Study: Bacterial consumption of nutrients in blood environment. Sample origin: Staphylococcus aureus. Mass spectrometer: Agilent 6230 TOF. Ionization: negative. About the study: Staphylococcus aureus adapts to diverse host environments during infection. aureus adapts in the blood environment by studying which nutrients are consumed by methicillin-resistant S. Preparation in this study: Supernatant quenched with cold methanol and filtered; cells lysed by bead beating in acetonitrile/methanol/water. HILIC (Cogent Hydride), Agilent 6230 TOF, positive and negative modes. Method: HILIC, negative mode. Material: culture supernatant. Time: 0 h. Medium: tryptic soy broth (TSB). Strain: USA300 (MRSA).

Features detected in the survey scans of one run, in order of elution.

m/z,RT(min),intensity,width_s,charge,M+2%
705.892,6.39,9.2e3,24,-,-
433.942,6.39,7.4e3,20,-,-
773.881,6.39,6.8e3,22,-,-
105.038,6.41,1.3e4,18,-,-
919.885,6.41,9.5e3,22,-,-
569.917,6.41,8.2e3,21,-,-
380.089,6.41,8.1e3,7,-,-
219.096,6.41,7.7e3,17,-,-
435.021,6.42,1.2e4,16,-,-
299.048,6.42,1.1e4,15,-,-
978.931,6.42,7.2e3,20,1,-
307.996,6.44,5.2e4,19,1,-
375.984,6.44,4.4e4,19,1,-
774.957,6.44,1.6e4,16,-,-
503.008,6.44,1.5e4,16,-,-
842.945,6.44,1.3e4,16,1,-
367.034,6.44,1.3e4,15,-,-
910.934,6.44,1.2e4,15,-,-
301.147,6.44,1.1e4,21,-,-
378.198,6.44,8.9e3,18,-,-
501.930,6.44,7.7e3,21,-,-
766.006,6.44,7.2e3,13,-,-
1037.971,6.44,6.8e3,13,-,-
696.942,6.44,6.5e3,17,-,-
706.970,6.46,1.9e4,16,1,-
570.995,6.46,1.6e4,16,-,-
161.993,6.46,1.2e4,18,-,-
189.012,6.46,9.7e3,24,-,-
833.993,6.46,7.4e3,14,-,-
137.968,6.46,6.7e3,73,-,-
638.983,6.47,1.7e4,16,1,-
215.036,6.47,6.8e3,4,-,-
698.019,6.47,6.7e3,13,-,-
196.024,6.47,6.5e3,36,-,-
284.098,6.49,2.0e4,19,1,-
241.012,6.49,1.1e4,20,-,-
197.962,6.49,8.3e3,63,-,-
354.176,6.51,8.4e3,29,-,-
637.905,6.52,9.0e3,25,-,-
1065.926,6.54,1.3e4,57,1,-
244.128,6.61,6.3e3,18,-,-
116.926,6.62,8.9e3,62,-,-
341.057,6.64,7.2e3,24,-,-
111.855,6.64,6.4e3,10,-,-
170.943,6.66,1.4e4,86,-,-
201.050,6.66,9.4e3,19,-,-
345.118,6.66,6.6e3,37,-,-
205.081,6.67,4.6e4,34,1,-
273.069,6.69,1.2e4,33,-,-
740.491,6.69,1.2e4,17,1,-
808.835,6.69,7.2e3,31,-,-
915.594,6.71,2.8e4,16,1,25
142.011,6.71,2.1e4,16,-,-
129.974,6.71,1.8e4,64,-,-
209.998,6.71,1.6e4,17,-,-
215.032,6.71,8.0e3,31,-,-
413.110,6.72,7.3e3,22,-,-
248.039,6.74,1.1e4,74,-,-
536.883,6.76,2.1e4,31,-,-
468.895,6.76,1.8e4,30,-,-
86.986,6.76,1.3e4,77,-,-
364.128,6.76,1.0e4,44,-,-
740.847,6.76,9.7e3,29,1,-
239.088,6.76,6.7e3,19,-,-
505.331,6.77,1.5e4,208,-,-
218.939,6.77,1.1e4,17,-,-
617.152,6.77,7.0e3,15,-,-
549.165,6.79,1.1e4,16,-,-
61.988,6.81,2.4e4,68,-,-
672.858,6.81,1.5e4,30,-,-
104.953,6.81,1.2e4,84,-,-
503.165,6.81,6.9e3,14,-,-
154.035,6.81,6.8e3,64,-,-
594.843,6.81,6.8e3,27,-,-
161.050,6.81,6.7e3,38,-,-
441.053,6.81,6.7e3,35,-,-
604.870,6.82,1.7e4,28,1,-
115.919,6.82,1.7e4,57,-,-
182.983,6.82,6.5e3,33,-,-
136.981,6.84,1.6e4,75,-,-
154.979,6.84,1.0e4,13,-,-
677.543,6.84,8.8e3,54,-,-
293.048,6.86,3.5e4,58,1,-
649.512,6.86,3.0e4,56,1,-
65.999,6.86,1.3e4,73,-,-
573.317,6.86,8.7e3,53,-,-
756.820,6.87,7.6e3,24,-,-
563.183,6.91,9.2e3,16,-,-
403.163,6.91,8.5e3,88,1,-
260.123,6.92,2.4e4,14,1,-
328.113,6.92,7.1e3,17,-,-
673.270,6.92,6.9e3,15,1,-
359.157,6.92,6.4e3,34,-,-
363.127,6.94,5.0e4,31,-,-
134.865,6.94,4.7e4,24,-,-
132.866,6.94,4.5e4,22,-,-
154.974,6.94,1.1e4,110,-,-
142.926,6.94,9.9e3,55,-,-
141.923,6.94,7.7e3,48,-,-
240.087,6.94,6.6e3,94,-,-
237.983,6.96,4.2e4,54,-,-
301.149,6.96,3.2e4,13,1,-
379.123,6.96,2.8e4,17,1,-
373.065,6.96,2.4e4,26,1,-
688.832,6.96,1.0e4,22,-,-
695.252,6.96,6.5e3,13,-,-
267.092,6.99,8.9e3,13,-,-
111.857,6.99,6.5e3,8,-,-
243.058,7.01,5.0e4,14,1,-
381.085,7.01,4.3e4,11,1,-
305.077,7.01,3.9e4,32,-,-
279.070,7.01,3.7e4,15,-,-
311.046,7.01,2.5e4,15,-,-
313.097,7.01,2.3e4,10,1,-
136.862,7.01,1.7e4,25,-,-
652.369,7.01,7.6e3,15,1,-
201.056,7.01,7.4e3,13,-,-
251.095,7.01,6.8e3,13,-,-
458.868,7.01,6.5e3,26,-,-
211.082,7.02,2.5e4,16,-,-
400.908,7.02,2.4e4,30,-,-
345.176,7.02,2.2e4,13,1,-
666.345,7.02,1.5e4,15,1,-
688.327,7.02,1.3e4,11,1,-
620.844,7.02,1.1e4,22,-,-
239.089,7.02,1.0e4,135,-,-
617.275,7.02,8.8e3,16,-,-
1037.996,7.02,7.1e3,26,-,-
413.162,7.02,6.9e3,11,-,-
165.074,7.02,6.7e3,22,-,-
756.315,7.02,6.6e3,12,1,-
421.151,7.04,8.5e3,10,-,-
337.150,7.06,3.0e4,7,-,-
511.256,7.06,2.5e4,7,1,-
332.920,7.06,2.3e4,27,-,-
405.139,7.06,2.2e4,7,1,-
484.869,7.06,1.4e4,17,-,-
449.235,7.06,1.2e4,7,-,-
552.857,7.06,1.1e4,23,-,-
349.168,7.06,1.1e4,9,-,-
718.371,7.06,8.2e3,8,-,-
442.168,7.06,6.4e3,6,-,-
352.161,7.07,4.1e4,8,1,-
420.149,7.07,3.7e4,7,1,-
650.387,7.07,2.0e4,7,1,-
306.155,7.07,1.8e4,9,-,-
636.819,7.07,9.5e3,12,-,-
704.806,7.07,8.9e3,14,-,-
363.182,7.07,7.4e3,5,-,-
720.779,7.07,6.5e3,8,-,-
788.769,7.07,6.4e3,5,-,-
416.882,7.09,1.6e4,15,-,-
349.111,7.09,1.6e4,7,-,-
500.843,7.09,1.2e4,7,-,-
568.831,7.09,9.9e3,10,-,-
442.226,7.09,9.8e3,10,-,-
652.792,7.09,8.7e3,6,-,-
250.089,7.09,8.5e3,5,-,-
736.754,7.09,7.8e3,8,-,-
224.077,7.09,6.9e3,31,-,-
348.894,7.11,2.1e4,17,-,-
218.936,7.11,1.7e4,25,-,-
432.856,7.11,1.6e4,18,-,-
281.123,7.11,1.1e4,8,-,-
584.805,7.11,9.5e3,13,-,-
148.050,7.11,8.9e3,7,-,-
820.716,7.11,6.6e3,6,-,-
516.817,7.12,1.4e4,18,-,-
668.766,7.12,8.6e3,14,-,-
752.728,7.12,7.5e3,14,-,-
836.690,7.12,7.0e3,12,-,-
280.907,7.14,3.5e4,23,1,18
616.752,7.14,1.3e4,22,-,-
768.701,7.14,1.0e4,15,-,-
852.663,7.14,7.7e3,12,-,-
212.919,7.16,4.9e4,25,-,-
532.791,7.16,1.6e4,93,-,-
321.051,7.17,4.5e4,69,-,-
364.868,7.17,2.9e4,93,1,27
684.740,7.17,1.2e4,13,-,-
473.001,7.17,7.2e3,101,-,-
323.051,7.17,6.8e3,73,-,-
405.013,7.19,1.1e4,96,1,29
488.975,7.19,7.5e3,93,-,-
700.713,7.21,1.0e4,88,-,-
114.053,7.24,1.5e4,17,-,-
388.217,7.24,1.2e4,15,-,-
266.003,7.24,6.4e3,17,-,-
182.042,7.26,1.6e4,10,-,-
250.027,7.26,7.8e3,16,-,-
198.016,7.27,1.0e4,12,-,-
434.941,7.27,6.7e3,21,-,-
450.916,7.31,1.2e4,18,-,-
618.837,7.31,9.1e3,18,-,-
534.876,7.32,1.2e4,17,-,-
267.018,7.32,8.0e3,22,-,-
518.903,7.32,7.0e3,19,-,-
686.823,7.32,6.7e3,21,-,-
602.863,7.32,6.3e3,19,-,-
199.032,7.34,5.8e4,17,1,-
